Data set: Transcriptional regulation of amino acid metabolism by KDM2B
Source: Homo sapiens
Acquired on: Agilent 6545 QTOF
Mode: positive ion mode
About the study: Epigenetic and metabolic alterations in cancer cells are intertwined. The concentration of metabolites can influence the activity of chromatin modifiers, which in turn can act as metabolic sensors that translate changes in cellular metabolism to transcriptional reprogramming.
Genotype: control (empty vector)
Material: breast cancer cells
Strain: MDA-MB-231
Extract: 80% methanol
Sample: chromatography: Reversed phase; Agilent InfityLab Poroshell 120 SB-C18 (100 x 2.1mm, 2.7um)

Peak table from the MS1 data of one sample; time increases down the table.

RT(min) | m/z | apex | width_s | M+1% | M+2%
5.29 | 192.9789 | 2.0e5 | 48 | - | -
5.33 | 338.2042 | 6.3e5 | 4 | 53 | -
5.33 | 506.8045 | 3.7e5 | 5 | 47 | -
5.34 | 296.0805 | 1.2e6 | 6 | 12 | -
5.34 | 274.1750 | 8.7e5 | 4 | 12 | -
5.34 | 323.0960 | 2.8e5 | 4 | - | -
5.34 | 199.1798 | 2.0e5 | 71 | - | -
5.34 | 356.1185 | 1.7e5 | 4 | - | -
5.35 | 324.0925 | 1.1e6 | 4 | 11 | 4
5.35 | 253.1213 | 9.7e5 | 7 | 11 | -
5.35 | 136.0615 | 9.6e5 | 5 | - | -
5.35 | 237.1263 | 8.7e5 | 3 | - | -
5.35 | 150.0581 | 3.2e5 | 3 | - | -
5.35 | 347.1913 | 3.2e5 | 4 | - | -
5.35 | 190.0529 | 2.7e5 | 6 | - | -
5.35 | 234.0788 | 2.5e5 | 3 | - | -
5.35 | 398.0214 | 1.9e5 | 4 | - | -
5.35 | 153.1383 | 1.9e5 | 10 | - | -
5.37 | 118.0862 | 4.4e5 | 468 | - | -
5.37 | 109.1013 | 2.5e5 | 91 | - | -
5.39 | 86.0605 | 3.1e5 | 367 | - | -
5.39 | 167.1539 | 2.8e5 | 67 | - | -
5.40 | 307.1318 | 2.8e5 | 8 | 19 | -
5.42 | 281.1126 | 9.7e5 | 4 | 14 | -
5.42 | 152.1279 | 7.3e5 | 4 | - | -
5.42 | 180.1589 | 4.8e5 | 5 | - | -
5.42 | 383.1481 | 4.1e5 | 4 | - | -
5.42 | 413.2019 | 2.9e5 | 7 | 19 | -
5.42 | 270.1676 | 2.1e5 | 4 | 40 | -
5.42 | 310.1494 | 2.0e5 | 4 | 15 | -
5.43 | 267.1329 | 1.3e6 | 4 | - | -
5.44 | 293.1157 | 2.8e5 | 5 | 13 | -
5.46 | 192.0648 | 6.2e5 | 3 | - | -
5.49 | 270.1541 | 4.1e5 | 4 | - | -
5.50 | 277.1178 | 2.9e5 | 4 | - | -
5.52 | 284.2057 | 4.4e5 | 4 | - | -
5.52 | 229.1538 | 2.3e5 | 12 | - | -
5.55 | 1094.4451 | 3.7e5 | 4 | 14 | -
5.55 | 1094.1914 | 2.9e5 | 5 | 87 | -
5.55 | 875.7569 | 2.0e5 | 4 | - | -
